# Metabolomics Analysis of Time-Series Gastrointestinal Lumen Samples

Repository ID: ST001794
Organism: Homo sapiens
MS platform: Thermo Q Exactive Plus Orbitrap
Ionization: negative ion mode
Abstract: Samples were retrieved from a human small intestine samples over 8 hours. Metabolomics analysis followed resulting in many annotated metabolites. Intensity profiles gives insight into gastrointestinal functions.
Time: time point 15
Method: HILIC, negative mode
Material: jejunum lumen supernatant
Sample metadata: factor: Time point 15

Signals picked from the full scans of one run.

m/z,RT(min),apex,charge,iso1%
110.0232,7.26,3.2e5,1,5
116.9269,7.27,4.2e5,-,-
100.9320,7.27,4.1e5,-,-
82.9526,7.27,1.4e5,-,-
112.9840,7.27,6.0e5,-,-
430.2081,7.27,9.9e4,1,22
172.8287,7.27,8.2e4,-,-
115.9191,7.27,2.6e5,-,-
316.1867,7.29,9.0e4,1,15
138.0181,7.29,8.6e4,-,-
116.9269,7.29,4.4e5,-,-
254.0661,7.29,2.1e5,1,15
191.0547,7.30,6.1e5,-,-
232.9309,7.30,1.4e5,-,-
289.0920,7.30,7.3e4,-,-
173.0441,7.30,1.0e5,-,-
138.0181,7.30,9.2e4,-,-
187.9405,7.30,4.8e5,-,-
229.9361,7.30,8.2e4,-,-
130.0858,7.31,2.3e5,1,7
256.0584,7.31,1.4e5,-,-
210.0396,7.31,8.1e4,-,-
186.0758,7.32,7.2e4,-,-
61.9868,7.32,2.8e5,-,-
82.9526,7.33,1.6e5,-,-
102.9552,7.33,1.6e5,-,-
140.1485,7.33,1.1e5,-,-
195.0497,7.33,8.9e4,-,-
335.0529,7.33,7.7e4,1,16
224.0553,7.33,7.5e4,1,21
116.9269,7.34,4.7e5,-,-
61.9868,7.34,2.6e5,-,-
87.0072,7.34,1.2e5,-,-
223.0253,7.34,1.1e5,-,-
131.0334,7.34,8.2e4,-,-
82.9526,7.35,1.7e5,-,-
257.0424,7.35,1.6e5,1,9
282.0835,7.35,9.7e4,-,-
331.0790,7.35,1.3e5,-,-
367.0329,7.36,8.3e4,1,13
131.0334,7.36,7.8e4,-,-
94.9790,7.36,7.6e4,-,-
511.1077,7.37,2.6e5,1,24
100.9320,7.38,4.7e5,-,-
116.9269,7.38,4.6e5,-,-
328.1503,7.38,3.0e5,1,14
364.1270,7.38,1.3e5,1,19
222.0971,7.39,5.9e5,1,9
271.0815,7.39,2.6e5,1,13
394.1969,7.39,2.3e5,1,20
268.1029,7.39,1.1e5,1,10
285.0928,7.39,9.5e4,1,9
215.0549,7.39,8.4e4,-,-
235.1077,7.39,1.9e5,1,15
189.0391,7.40,4.0e5,1,7
279.1340,7.40,2.4e5,1,15
116.9269,7.40,4.4e5,-,-
100.9320,7.40,4.3e5,-,-
401.2392,7.41,1.7e5,1,17
253.1184,7.41,7.9e4,-,-
229.0707,7.42,2.6e5,1,13
61.9868,7.42,2.8e5,-,-
82.9526,7.42,1.7e5,-,-
98.9703,7.42,1.2e5,-,-
190.9271,7.42,9.3e4,-,-
210.9302,7.43,2.3e5,-,-
216.0174,7.43,2.3e5,-,-
433.0431,7.43,1.5e5,1,19
123.9004,7.43,8.6e4,-,-
116.9269,7.44,4.3e5,-,-
301.0685,7.44,7.8e4,1,14
286.9110,7.45,7.9e4,-,-
123.9005,7.45,8.3e4,-,-
75.0072,7.46,2.2e5,-,-
98.9703,7.46,1.2e5,-,-
294.0935,7.47,1.2e5,2,32
210.0175,7.47,8.2e4,-,-
208.9334,7.48,4.8e5,-,-
116.9269,7.48,4.2e5,-,-
116.0238,7.48,1.2e5,-,-
350.1710,7.48,1.0e5,1,15
209.0443,7.48,7.6e4,-,-
359.0739,7.48,7.3e4,1,16
100.9320,7.48,4.6e5,-,-
131.0334,7.48,2.0e5,-,-
511.1077,7.48,1.7e5,1,23
96.9585,7.48,8.2e4,-,-
525.1233,7.48,7.7e4,1,29
330.2024,7.48,7.7e4,1,16
215.1389,7.50,3.6e5,1,11
116.0238,7.50,1.1e5,-,-
132.8663,7.50,3.0e5,-,-
102.9552,7.51,1.8e5,-,-
115.9191,7.51,2.9e5,-,-
194.9045,7.52,7.2e4,-,-
61.9868,7.52,2.4e5,-,-
75.0072,7.52,2.3e5,-,-
87.0072,7.52,1.3e5,-,-
274.1189,7.53,9.8e4,1,15
116.9269,7.54,3.6e5,-,-
96.0187,7.55,9.4e4,-,-
215.0661,7.55,8.3e4,-,-
160.0600,7.56,9.0e4,-,-
75.0072,7.56,2.5e5,1,3
133.0490,7.56,1.0e5,-,-
98.9703,7.57,1.5e5,-,-
215.0549,7.57,1.6e5,1,11
419.0950,7.57,1.2e5,1,13
265.1186,7.57,1.1e5,1,18
235.1077,7.57,3.8e5,1,13
115.9191,7.59,3.0e5,-,-
75.0072,7.59,2.4e5,-,-
116.9269,7.60,3.3e5,-,-
133.0490,7.60,9.3e4,-,-
94.9790,7.61,7.6e4,-,-
96.0187,7.61,1.1e5,-,-
333.1293,7.62,8.5e4,1,15
115.9191,7.62,2.9e5,-,-
323.1004,7.62,2.7e5,1,12
232.9237,7.62,1.3e5,-,-
75.0072,7.63,2.5e5,-,-
100.9320,7.63,4.3e5,-,-
231.0975,7.64,1.2e5,1,9
370.9976,7.65,2.4e5,1,13
438.9849,7.65,1.1e5,1,13
187.0711,7.65,9.8e4,-,-
335.0640,7.66,1.8e5,1,15
96.0187,7.67,1.3e5,1,3
131.0334,7.67,2.2e5,-,-
116.0238,7.68,1.2e5,1,8
133.0490,7.69,1.3e5,-,-
91.0021,7.70,5.9e5,-,-
100.9320,7.70,4.8e5,-,-
291.0411,7.70,3.5e5,1,12
116.9269,7.70,2.9e5,-,-
61.9868,7.70,2.2e5,-,-
359.0284,7.70,2.0e5,1,12
221.0654,7.70,1.7e5,1,9
337.0465,7.70,1.7e5,1,14
265.1185,7.70,1.2e5,-,-
123.9005,7.70,8.4e4,-,-
427.0154,7.70,7.4e4,1,20
144.9219,7.71,1.5e5,-,-
116.0238,7.71,1.1e5,-,-
91.0021,7.72,5.6e5,-,-
61.9868,7.72,1.9e5,-,-
87.0072,7.72,1.2e5,-,-
258.0740,7.72,3.9e5,1,8
156.0512,7.72,2.7e5,-,-
222.0971,7.72,2.6e5,1,8
131.0334,7.75,3.9e5,-,-
132.8662,7.75,2.0e5,-,-
75.0072,7.75,2.8e5,-,-
98.9703,7.75,1.9e5,-,-
87.0073,7.75,1.1e5,-,-
201.1231,7.76,2.9e5,1,9
115.9191,7.76,2.9e5,-,-
192.0280,7.76,2.7e5,-,-
116.9269,7.76,2.7e5,-,-
175.0233,7.76,2.5e5,1,7
61.9868,7.76,1.9e5,-,-
218.9622,7.76,1.8e5,-,-
82.9526,7.76,1.7e5,-,-
133.0490,7.76,1.2e5,-,-
116.0238,7.76,1.0e5,-,-
194.0251,7.76,9.3e4,1,9
154.9458,7.76,8.1e4,-,-
174.9526,7.76,8.1e4,-,-
336.1555,7.76,7.8e4,1,13
173.9561,7.76,7.5e4,-,-
142.9802,7.76,7.3e4,-,-
156.0511,7.77,6.0e5,1,4
96.0187,7.77,4.2e5,1,3
231.1339,7.77,1.5e5,1,10
248.0530,7.77,1.2e5,1,10
129.0402,7.77,9.1e4,-,-
96.0188,7.78,1.1e5,1,12
116.0238,7.80,1.3e5,-,-
114.9882,7.81,1.8e5,-,-
75.0073,7.82,2.1e5,-,-
102.9552,7.84,1.2e5,-,-
112.6534,7.85,1.0e5,-,-
132.9218,7.85,8.5e4,-,-
68.9940,7.85,7.5e4,-,-
520.9086,7.86,6.0e5,1,11
250.9637,7.86,9.6e4,-,-
255.0957,7.86,7.4e4,-,-
84.9891,7.86,1.7e5,-,-
453.9249,7.87,8.9e4,-,-
249.9628,7.87,2.5e5,-,-
68.9940,7.87,7.2e4,-,-
244.1292,7.88,1.2e5,-,-
128.0336,7.88,7.8e4,-,-
758.8648,7.89,7.8e4,-,-
119.0334,7.89,2.4e5,-,-
87.0072,7.90,1.2e5,-,-
112.9631,7.90,2.4e5,-,-
71.0123,7.90,2.3e5,-,-
133.0650,7.90,8.7e4,-,-
217.1181,7.91,2.6e5,-,-
187.1074,7.91,2.4e5,1,11
101.0228,7.91,2.0e5,1,4
225.0604,7.92,5.0e5,1,10
100.9320,7.92,3.7e5,-,-
161.0440,7.92,3.3e5,1,8
113.0227,7.92,2.9e5,-,-
119.0334,7.92,2.7e5,1,6
323.0972,7.92,1.2e5,1,15
792.8587,7.92,1.1e5,1,17
221.0655,7.92,9.8e4,1,6
326.0871,7.92,8.4e4,-,-
113.0062,7.92,2.8e5,-,-
656.8837,7.92,2.4e5,1,13
588.8962,7.93,4.7e5,-,-
124.1203,7.93,3.0e5,-,-
299.0973,7.93,2.1e5,-,-
724.8713,7.93,2.0e5,-,-
143.0333,7.93,1.6e5,-,-
116.0700,7.93,1.4e5,-,-
180.0651,7.93,1.0e5,-,-
112.9606,7.93,1.0e5,-,-
253.0919,7.93,9.1e4,-,-
192.1080,7.93,8.2e4,-,-
101.0228,7.93,2.2e5,-,-
227.0761,7.93,7.9e4,-,-
96.0187,7.93,7.8e4,-,-
113.0072,7.95,1.1e5,-,-
257.0770,7.96,3.9e5,1,12
87.0072,7.96,9.2e4,-,-
116.0701,7.97,1.1e5,-,-
259.1290,7.98,4.3e5,1,14
177.0179,7.98,1.5e5,-,-
330.1660,7.98,1.1e5,1,19
260.0225,7.98,1.9e5,1,9
101.0228,7.98,1.1e5,-,-
455.1393,7.99,4.2e5,1,20
115.9191,7.99,2.5e5,-,-
87.0072,7.99,1.7e5,-,-
132.8662,7.99,1.5e5,-,-
501.1448,7.99,1.1e5,1,18
258.1450,7.99,7.7e4,1,20
332.1817,8.00,3.2e5,1,14
293.1134,8.00,2.6e5,1,15
133.0490,8.00,2.4e5,-,-
251.1028,8.00,1.8e5,1,12
371.1183,8.00,1.1e5,1,16
119.0333,8.00,8.7e4,-,-
100.9320,8.00,4.4e5,-,-
229.0474,8.00,2.1e5,1,10
215.0316,8.00,1.4e5,1,9
152.9943,8.00,8.2e4,-,-
102.9552,8.00,7.8e4,-,-
172.9565,8.01,2.1e5,-,-
285.1061,8.02,1.6e5,-,-
233.0763,8.03,3.5e5,1,8
288.1556,8.03,3.1e5,1,13
318.1659,8.03,2.9e5,1,17
241.0319,8.03,1.9e5,1,9
215.0552,8.03,1.2e5,1,11
309.0195,8.03,8.3e4,-,-
245.1133,8.04,3.8e5,1,9
116.9269,8.04,2.7e5,-,-
205.0640,8.04,9.3e4,1,14
185.0918,8.05,1.4e5,1,9
427.2184,8.05,9.9e4,1,19
316.1504,8.05,8.8e4,1,11
242.0772,8.06,2.4e5,1,9
292.1294,8.06,1.2e5,1,18
345.1769,8.07,7.3e4,1,19
421.0741,8.07,9.9e4,-,-
208.9334,8.08,8.6e4,-,-
116.9269,8.08,2.7e5,-,-
102.9552,8.08,8.4e4,-,-
347.1350,8.08,8.0e4,-,-
241.0796,8.08,1.2e5,1,8
173.0077,8.09,1.9e5,1,6
270.0612,8.09,9.3e4,-,-
132.8663,8.09,2.1e5,-,-
133.0491,8.09,1.9e5,-,-
342.1659,8.09,1.2e5,1,17
61.9868,8.09,1.0e5,-,-
275.0699,8.10,5.2e5,1,11
116.9269,8.10,2.6e5,-,-
257.0537,8.10,1.5e5,-,-
267.0825,8.10,1.4e5,1,10
377.0844,8.10,3.2e5,1,13
281.1133,8.10,1.4e5,1,13
341.1078,8.10,9.1e4,1,15
171.0397,8.11,2.4e5,1,6
446.2240,8.11,9.0e4,1,27
350.1349,8.11,7.2e4,-,-
258.1450,8.12,3.0e5,1,11
324.0802,8.13,3.1e5,1,13
259.1290,8.13,2.6e5,1,12
513.1935,8.13,1.3e5,1,21
392.0677,8.13,1.0e5,-,-
301.1507,8.13,1.8e5,1,13
579.1898,8.13,1.0e5,1,24
226.0822,8.14,7.2e4,1,12
89.0228,8.14,3.5e5,-,-
354.1426,8.14,8.6e4,1,14
132.8663,8.14,2.3e5,-,-
134.8635,8.15,1.5e5,-,-
281.0770,8.15,1.5e5,1,17
133.0490,8.16,1.6e5,-,-
403.2185,8.16,2.3e5,1,17
285.1058,8.16,9.2e4,1,11
237.0870,8.17,1.2e5,1,12
144.0287,8.17,1.2e5,-,-
263.1062,8.17,1.2e5,1,11
173.0441,8.18,1.7e5,1,9
278.1137,8.18,1.4e5,1,16
317.1245,8.18,7.4e4,-,-
133.0794,8.18,2.1e5,-,-
133.0490,8.18,1.9e5,-,-
288.0352,8.18,9.9e4,-,-
261.0278,8.18,9.3e4,-,-
130.0606,8.20,3.9e5,-,-
227.1026,8.20,2.1e5,1,11
201.0672,8.20,1.7e5,-,-
174.0757,8.20,1.5e5,-,-
463.2664,8.20,8.6e4,1,29
350.1349,8.20,8.4e4,-,-
91.0576,8.20,4.5e5,1,4
198.0483,8.20,3.5e5,1,5
472.2398,8.20,1.0e5,1,25
286.1316,8.20,7.7e4,-,-
276.1014,8.21,2.0e5,1,14
347.0740,8.21,1.2e5,1,14
177.0391,8.21,1.1e5,-,-
251.0763,8.21,8.9e4,-,-
211.0811,8.21,7.4e4,-,-
656.3616,8.21,7.1e4,1,46
185.0918,8.21,5.6e5,-,-
147.0283,8.21,4.8e5,1,6
133.0490,8.21,3.9e5,1,5
221.0655,8.21,1.9e5,-,-
368.0959,8.21,1.7e5,-,-
314.0984,8.21,1.6e5,-,-
263.0763,8.21,1.5e5,1,13
87.0072,8.21,1.4e5,-,-
287.0511,8.21,1.3e5,1,14
131.0334,8.21,1.1e5,-,-
301.1508,8.21,1.0e5,-,-
311.0974,8.21,1.0e5,-,-
116.9269,8.22,4.8e5,-,-
219.0498,8.22,4.5e5,-,-
367.1022,8.22,3.9e5,-,-
61.9868,8.22,1.8e5,-,-
216.0174,8.22,1.5e5,2,19
140.9845,8.22,1.2e5,-,-
138.0181,8.22,1.2e5,-,-
119.0333,8.22,1.1e5,-,-
220.0451,8.22,1.1e5,-,-
487.2510,8.22,1.1e5,1,24
278.9982,8.22,9.6e4,-,-
165.0178,8.22,7.6e4,-,-
223.0253,8.22,7.6e4,-,-
89.0228,8.23,4.0e5,-,-
352.1027,8.23,3.7e5,1,30
92.0639,8.23,2.7e5,-,-
318.1085,8.23,2.4e5,1,19
232.0816,8.23,1.3e5,-,-
271.0905,8.23,1.2e5,-,-
88.2713,8.23,8.9e4,-,-
196.0714,8.23,1.8e5,-,-
129.0177,8.23,1.3e5,-,-
285.0541,8.23,1.0e5,-,-
233.9348,8.23,9.3e4,-,-
245.0769,8.23,8.7e4,-,-
421.1717,8.23,8.7e4,-,-
157.9297,8.23,7.3e4,-,-
277.9918,8.23,7.2e4,-,-
361.0896,8.24,8.2e4,-,-
207.0498,8.24,3.1e5,1,7
290.0872,8.24,1.6e5,1,17
248.9595,8.24,1.1e5,-,-
313.1136,8.24,7.6e4,-,-
349.0896,8.25,2.2e5,1,13
298.1010,8.25,1.0e5,-,-
266.0903,8.25,9.4e4,-,-
237.0870,8.25,1.7e5,1,14
272.0880,8.25,1.3e5,-,-
116.0238,8.25,8.0e4,-,-
262.0858,8.25,7.9e4,-,-
267.1454,8.26,5.5e5,1,15
316.1504,8.26,1.3e5,1,10
491.1160,8.26,7.7e4,1,16
455.1392,8.26,7.7e4,-,-
634.2829,8.27,8.0e4,1,38
267.0954,8.28,1.2e5,1,12
261.0872,8.29,1.1e5,1,14
279.0977,8.29,3.7e5,1,14
618.3090,8.30,3.7e5,1,26
319.0790,8.30,2.5e5,1,11
329.1079,8.30,1.7e5,1,10
298.0605,8.30,1.1e5,1,15
308.1242,8.30,1.1e5,-,-
559.2508,8.30,7.8e4,1,28
221.0049,8.30,1.3e5,-,-
